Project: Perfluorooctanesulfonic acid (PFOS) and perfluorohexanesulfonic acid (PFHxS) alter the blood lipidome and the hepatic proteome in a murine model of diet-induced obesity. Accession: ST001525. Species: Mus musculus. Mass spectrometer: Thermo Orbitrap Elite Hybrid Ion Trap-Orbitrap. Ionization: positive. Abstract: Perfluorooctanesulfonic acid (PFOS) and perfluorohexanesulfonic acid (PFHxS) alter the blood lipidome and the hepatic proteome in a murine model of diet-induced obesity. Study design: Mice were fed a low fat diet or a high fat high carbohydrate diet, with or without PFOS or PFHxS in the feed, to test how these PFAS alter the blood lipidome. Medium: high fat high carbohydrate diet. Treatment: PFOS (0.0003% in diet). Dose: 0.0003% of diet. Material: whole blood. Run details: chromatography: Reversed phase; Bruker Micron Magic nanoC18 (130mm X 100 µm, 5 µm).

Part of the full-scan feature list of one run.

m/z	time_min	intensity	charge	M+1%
413.074	0.19	4.3e6	1	17
489.071	0.19	2.8e6	-	-
565.069	0.19	7.7e5	-	-
491.051	0.19	2.5e5	-	-
361.025	0.25	1.1e5	-	-
799.182	0.30	9.8e5	1	68
877.187	0.30	2.6e5	1	73
855.206	0.35	6.0e7	1	80
398.241	0.35	1.2e7	1	19
815.214	0.35	7.7e6	1	73
376.259	0.35	5.8e6	1	19
501.291	0.35	2.3e5	-	-
922.271	0.35	2.0e5	-	-
577.126	0.41	2.1e6	1	43
892.271	0.41	9.2e5	1	69
611.857	0.41	4.2e5	-	-
589.844	0.41	4.0e5	-	-
955.298	0.41	3.0e5	-	-
1024.236	0.41	2.0e5	-	-
524.275	0.41	1.9e5	-	-
351.091	0.47	6.1e6	-	-
563.090	0.47	7.7e5	-	-
427.089	0.47	6.9e5	-	-
353.087	0.47	6.0e5	-	-
633.369	0.47	5.2e5	-	-
432.085	0.47	4.4e5	-	-
487.093	0.54	3.0e6	1	27
869.221	0.54	1.6e6	1	76
612.328	0.54	7.3e5	-	-
675.378	0.54	3.7e5	-	-
543.100	0.54	3.1e5	-	-
409.175	0.60	1.7e6	-	-
699.879	0.60	1.1e6	-	-
611.356	0.60	5.1e5	-	-
872.218	0.60	5.1e5	-	-
652.364	0.60	4.7e5	-	-
908.257	0.60	4.6e5	-	-
1190.303	0.60	3.2e5	-	-
1041.266	0.66	2.9e6	-	-
842.172	0.66	2.2e6	-	-
